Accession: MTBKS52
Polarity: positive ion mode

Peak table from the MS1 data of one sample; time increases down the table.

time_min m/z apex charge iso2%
14.51 185.992 9.9e0 - -
14.52 165.993 2.5e1 - -
14.52 285.910 9.1e0 - -
14.52 100.957 6.5e0 - -
14.52 481.456 6.1e0 - -
14.53 115.971 2.4e1 - -
14.53 580.606 9.1e0 - -
14.54 284.917 3.1e1 - -
14.54 100.013 2.0e1 - -
14.54 112.969 6.6e0 - -
14.54 300.918 5.1e0 - -
14.55 112.524 2.9e1 - -
14.55 270.105 2.2e1 - -
14.56 311.266 2.2e1 - -
14.56 632.608 1.5e1 - -
14.56 578.564 1.2e1 - -
14.56 751.521 6.1e0 - -
14.57 145.961 3.9e1 - -
14.57 183.973 1.4e1 - -
14.57 449.262 1.1e1 - -
14.57 544.505 9.1e0 - -
14.57 125.972 8.5e0 - -
14.57 546.488 7.1e0 - -
14.58 115.968 3.3e1 - -
14.58 466.276 1.8e1 - -
14.58 158.970 1.4e1 - -
14.58 534.525 1.2e1 - -
14.58 536.521 1.1e1 - -
14.58 464.430 9.1e0 - -
14.58 927.249 9.1e0 - -
14.59 101.072 2.4e1 - -
14.59 101.013 9.1e0 - -
14.59 500.536 6.1e0 - -
14.60 142.998 3.0e1 - -
14.60 140.966 1.6e1 - -
14.60 539.200 2.7e1 - -
14.60 577.556 9.1e0 - -
14.60 100.959 7.3e0 - -
14.61 468.465 1.9e1 - -
14.61 624.655 9.1e0 - -
14.61 479.432 7.1e0 - -
14.62 510.507 2.0e1 - -
14.63 505.252 1.6e1 - -
14.63 302.897 8.1e0 - -
14.64 448.262 1.8e1 - -
14.64 452.425 1.2e1 - -
14.64 490.441 8.1e0 - -
14.65 311.262 1.9e1 - -
14.65 576.539 1.0e1 - -
14.65 453.785 9.1e0 - -
14.65 494.813 6.8e0 - -
14.65 521.504 6.1e0 - -
14.65 100.083 5.1e0 - -
14.65 522.509 1.3e1 - -
14.65 594.618 1.2e1 - -
14.65 117.965 1.0e1 - -
14.65 272.894 9.1e0 - -
14.66 256.267 2.8e1 - -
14.66 502.446 9.1e0 - -
14.67 541.205 1.9e1 - -
14.67 256.914 1.2e1 - -
14.68 115.967 3.0e1 - -
14.68 113.967 2.5e1 - -
14.68 102.130 1.4e1 - -
14.68 224.999 1.1e1 - -
14.68 610.645 1.0e1 - -
14.68 137.974 9.1e0 - -
14.69 186.984 4.3e1 - -
14.69 646.631 1.0e1 - -
14.69 149.029 1.0e1 - -
14.70 634.620 1.6e1 - -
14.70 564.529 1.6e1 - -
14.70 467.284 1.3e1 - -
14.70 273.174 8.1e0 - -
14.70 493.461 8.1e0 - -
14.71 494.807 1.3e1 - -
14.71 158.966 1.1e1 - -
14.71 125.977 9.1e0 - -
14.71 614.469 7.1e0 - -
14.71 562.543 1.4e1 - -
14.71 113.525 8.1e0 - -
14.72 492.448 1.8e1 - -
14.72 453.801 1.0e1 - -
14.73 590.569 1.4e1 - -
14.73 114.017 9.8e0 - -
14.74 518.475 1.4e1 - -
14.74 546.516 1.3e1 - -
14.74 256.914 1.2e1 - -
14.74 509.494 9.1e0 - -
14.75 144.985 2.5e1 - -
14.75 100.013 2.0e1 - -
14.75 606.597 1.6e1 - -
14.75 110.524 9.1e0 - -
14.76 566.565 2.0e1 - -
14.76 577.559 8.1e0 - -
14.76 128.950 7.1e0 - -
14.76 113.017 3.4e1 - -
14.76 578.581 2.4e1 - -
14.76 536.520 2.0e1 - -
14.76 686.635 6.1e0 - -
14.76 102.510 5.1e0 - -
14.77 102.097 7.1e0 - -
14.78 140.999 4.6e1 - -
14.78 552.556 2.1e1 - -
14.78 508.483 1.6e1 - -
14.78 484.483 1.3e1 - -
14.78 101.509 1.0e1 - -
14.78 490.466 7.1e0 - -
14.79 113.966 3.1e1 - -
14.79 564.557 2.4e1 - -
14.79 716.229 1.0e1 - -
14.79 593.595 9.1e0 - -
14.79 469.454 8.1e0 - -
14.79 614.497 7.1e0 - -
14.80 506.479 1.9e1 - -
14.80 611.647 7.1e0 - -
14.81 548.527 1.5e1 - -
14.82 101.073 3.5e1 - -
14.82 494.814 1.4e1 - -
14.82 574.542 1.4e1 - -
14.82 179.995 7.1e0 - -
14.82 558.509 1.4e1 - -
14.83 566.559 1.7e1 - -
14.83 632.630 1.4e1 - -
14.83 117.966 1.3e1 - -
14.83 535.513 1.0e1 - -
14.83 575.510 6.1e0 - -
14.84 550.537 2.1e1 - -
14.84 618.595 1.9e1 - -
14.84 715.201 1.5e1 - -
14.84 149.030 9.1e0 - -
14.85 100.016 2.8e1 - -
14.85 286.914 1.5e1 - -
14.85 581.597 1.3e1 - -
14.85 338.353 1.2e1 - -
14.85 596.622 1.0e1 - -
14.85 539.538 9.1e0 - -
14.85 142.964 8.3e0 - -
14.86 245.885 2.8e1 - -
14.86 520.487 2.4e1 1 -
14.86 592.578 2.3e1 - -
14.86 140.964 1.7e1 - -
14.86 102.132 1.3e1 - -
14.86 541.210 1.0e1 - -
14.87 156.996 1.3e1 - -
14.87 534.505 1.9e1 - -
14.87 576.558 1.8e1 - -
14.87 646.631 1.3e1 - -
14.87 470.487 1.2e1 - -
14.87 635.637 1.1e1 - -
14.88 609.632 1.3e1 - -
14.88 544.485 1.3e1 - -
14.88 128.961 8.0e0 - -
14.88 356.832 5.1e0 - -
14.89 482.479 2.6e1 - -
14.89 146.982 1.8e1 - -
14.89 109.523 1.2e1 - -
14.90 468.467 1.3e1 - -
14.90 661.664 9.1e0 - -
14.90 577.576 8.5e0 - -
14.90 555.576 8.2e0 - -
14.91 284.923 3.7e1 - -
14.91 137.971 3.2e1 - -
14.91 618.604 2.5e1 - -
14.91 630.613 1.8e1 - -
14.91 608.618 1.8e1 - -
14.91 582.611 1.7e1 - -
14.91 648.655 1.4e1 - -
14.91 504.457 1.2e1 - -
14.91 497.495 1.1e1 - -
14.92 256.920 1.2e1 - -
14.92 142.996 2.7e1 - -
14.92 138.981 2.5e1 - -
14.92 632.618 2.1e1 - -
14.92 628.588 1.5e1 - -
14.92 153.963 1.0e1 - -
14.92 109.024 6.1e0 - -
14.93 494.473 2.7e1 - -
14.93 574.551 1.5e1 - -
14.93 568.585 1.3e1 - -
14.93 178.995 1.2e1 - -
14.93 561.541 9.1e0 - -
14.93 196.002 7.1e0 - -
14.94 313.912 2.1e1 - -
14.94 453.792 2.0e1 - -
14.94 244.892 1.8e1 - -
14.94 658.619 1.5e1 - -
14.94 478.446 1.4e1 - -
14.94 528.556 9.1e0 - -
14.94 109.520 7.3e0 - -
14.95 552.562 2.7e1 - -
14.95 616.593 2.0e1 - -
14.95 103.962 1.4e1 - -
14.96 604.592 2.3e1 - -
14.96 588.561 1.9e1 - -
14.96 618.584 1.5e1 - -
14.96 113.523 1.2e1 - -
14.97 245.887 3.5e1 - -
14.97 646.660 1.2e1 - -
14.98 145.961 4.0e1 - -
14.98 468.460 1.9e1 - -
14.98 125.974 2.0e1 - -
14.98 167.991 1.6e1 - -
14.99 532.485 2.0e1 - -
14.99 648.633 1.9e1 - -
14.99 185.990 1.5e1 - -
14.99 273.172 1.4e1 - -
14.99 662.659 1.2e1 - -
14.99 111.459 8.6e0 - -
15.00 564.559 3.1e1 - -
15.00 313.921 3.0e1 - -
15.00 102.130 1.8e1 - -
15.00 482.458 1.7e1 - -
15.00 544.495 1.6e1 - -
15.00 659.631 1.0e1 - -
15.01 574.543 1.9e1 - -
15.01 593.604 1.4e1 - -
15.02 546.512 2.2e1 - -
15.02 618.607 2.1e1 - -
15.02 523.517 1.8e1 - -
15.02 586.538 1.6e1 - -
15.02 480.463 1.6e1 - -
15.02 662.673 1.5e1 - -
15.02 553.560 1.3e1 - -
15.03 506.473 2.5e1 - -
15.03 338.360 2.0e1 - -
15.03 498.515 1.9e1 - -
15.03 608.601 2.1e1 - -
15.03 282.281 1.8e1 - -
15.03 664.664 1.4e1 - -
15.03 563.545 1.2e1 - -
15.03 111.285 9.7e0 - -
15.04 114.020 2.6e1 - -
15.04 637.649 1.3e1 - -
15.04 497.502 1.1e1 - -
15.05 117.965 3.4e1 - -
15.05 596.624 2.2e1 - -
15.06 245.887 4.1e1 - -
15.06 548.514 2.9e1 1 -
15.06 578.577 2.6e1 - -
15.06 282.922 1.5e1 - -
15.06 581.588 1.2e1 - -
15.07 524.525 3.1e1 - -
15.07 496.494 2.7e1 - -
15.07 494.487 2.7e1 - -
15.07 538.526 2.3e1 - -
15.07 100.963 2.2e1 - -
15.07 650.666 1.9e1 - -
15.07 616.568 1.5e1 - -
15.08 508.486 3.0e1 - -
15.08 590.570 2.5e1 - -
15.08 178.998 2.0e1 - -
15.08 636.643 1.8e1 - -
15.08 167.995 1.8e1 - -
15.08 188.986 1.6e1 - -
15.08 674.662 1.5e1 - -
15.08 533.508 1.3e1 - -
15.09 576.563 3.1e1 - -
15.09 146.991 2.6e1 - -
15.09 480.458 1.9e1 - -
15.09 558.503 1.5e1 - -
15.09 111.981 1.3e1 - -
15.09 678.671 1.2e1 - -
15.09 142.993 3.9e1 - -
15.09 338.350 1.9e1 - -
15.09 313.271 1.5e1 - -
15.09 128.950 8.3e0 - -
15.09 170.103 6.6e0 - -
15.10 540.553 3.5e1 - -
15.10 510.513 3.2e1 - -
15.10 142.960 1.2e1 - -
15.10 647.637 1.1e1 - -
15.11 313.914 3.2e1 - -
15.11 538.539 2.9e1 - -
15.11 624.659 2.0e1 - -
15.11 105.960 9.1e0 - -
15.12 520.487 3.1e1 - -
15.12 558.503 1.5e1 - -
15.12 670.642 1.4e1 - -
15.12 101.966 1.2e1 - -
15.12 507.470 1.1e1 - -
15.12 109.526 1.0e1 - -
15.13 618.594 2.9e1 - -
15.13 286.910 2.8e1 - -
15.13 554.578 2.2e1 - -
15.13 156.994 2.1e1 - -
15.14 138.983 4.6e1 - -
15.14 508.493 4.3e1 - -
15.14 247.888 1.6e1 - -
15.14 110.523 1.5e1 - -
15.14 562.531 2.5e1 - -
15.14 124.970 2.0e1 - -
15.14 530.465 1.2e1 - -
15.14 195.995 1.1e1 - -
15.15 142.991 4.4e1 - -
15.15 578.568 3.8e1 - -
15.15 524.514 3.2e1 - -
15.15 652.682 1.9e1 - -
15.15 700.673 1.7e1 - -
15.15 644.614 1.4e1 - -
15.15 649.657 1.3e1 - -
15.15 153.978 1.1e1 - -
15.16 101.013 3.9e1 - -
15.16 580.585 3.0e1 - -
15.16 126.968 9.1e0 - -
15.17 142.996 4.1e1 - -
15.17 146.986 3.6e1 - -
15.17 100.963 2.3e1 - -
15.17 686.666 1.7e1 - -
15.17 658.642 1.6e1 - -
15.18 591.580 1.8e1 - -
15.18 572.502 1.7e1 - -
15.18 666.681 1.2e1 - -
15.19 552.556 3.3e1 - -
15.19 510.501 2.7e1 - -
15.19 588.547 1.8e1 - -
15.19 637.290 1.6e1 - -
15.20 548.526 3.9e1 - -
15.20 137.970 2.8e1 - -
15.20 149.028 1.1e1 - -
15.20 636.655 3.0e1 - -
15.20 114.020 2.5e1 - -
15.20 559.513 1.6e1 - -
15.21 494.481 2.9e1 3 -
15.21 632.630 2.8e1 - -
15.21 498.509 2.3e1 - -
15.21 338.357 2.2e1 - -
15.21 287.901 1.6e1 - -
15.21 159.975 9.1e0 - -
15.22 100.956 2.1e1 - -
15.22 103.964 2.0e1 - -
15.22 532.482 2.0e1 - -
15.22 102.511 1.5e1 - -
15.22 125.970 1.4e1 - -
15.23 534.510 3.4e1 1 -
15.23 582.604 2.6e1 - -
15.23 558.509 1.7e1 - -
15.24 103.962 2.4e1 - -
15.24 109.523 1.9e1 - -
15.24 272.898 1.5e1 - -
15.24 166.996 1.3e1 - -
15.24 147.961 1.1e1 - -
15.25 519.474 1.5e1 - -
15.25 661.627 1.0e1 - -
15.25 536.523 3.8e1 1 -
15.25 602.570 2.9e1 - -
15.25 183.973 2.9e1 - -
15.25 256.910 2.1e1 - -
15.25 551.534 1.9e1 - -
15.25 128.954 1.2e1 - -
15.25 436.380 1.0e1 - -
15.26 496.489 3.5e1 - -
15.26 564.554 3.5e1 - -
15.26 224.993 2.6e1 - -
15.26 163.995 2.5e1 - -
15.26 662.649 2.5e1 - -
15.26 240.892 8.1e0 - -
15.26 136.021 8.1e0 - -
15.27 524.517 3.8e1 - -
15.27 313.915 3.1e1 - -
15.27 632.615 2.7e1 - -
15.27 546.511 2.5e1 - -
15.27 101.968 1.4e1 - -
15.27 111.282 1.1e1 - -
15.27 122.969 1.0e1 - -
15.28 552.551 4.5e1 - -
15.28 512.527 3.2e1 - -
15.28 100.965 2.3e1 - -
15.28 242.894 1.6e1 - -
15.28 628.584 1.5e1 - -
15.28 413.272 1.2e1 - -
15.28 615.573 1.0e1 - -
15.29 605.572 1.9e1 - -
15.29 521.491 1.8e1 - -
15.29 684.643 1.5e1 - -
15.29 110.956 9.1e0 - -
15.29 126.963 7.1e0 - -
15.30 510.520 3.9e1 - -
15.30 512.517 2.6e1 - -
15.30 593.273 2.0e1 - -
15.30 113.521 1.3e1 - -
15.30 927.227 8.6e0 - -
15.30 696.638 8.1e0 - -
15.31 592.577 4.2e1 - -
15.31 520.490 3.1e1 - -
15.31 558.501 1.4e1 - -
15.31 136.025 1.4e1 - -
15.31 574.541 2.9e1 - -
15.31 630.601 2.3e1 - -
15.32 284.921 3.8e1 - -
15.32 114.017 2.5e1 - -
15.32 624.657 2.4e1 - -
15.32 661.638 1.4e1 - -
15.32 584.502 1.2e1 - -
15.32 691.701 1.1e1 - -
15.32 478.446 9.2e0 - -
15.33 581.586 2.4e1 - -
15.33 498.500 2.2e1 - -
15.33 525.529 2.0e1 - -
15.33 523.502 1.8e1 - -
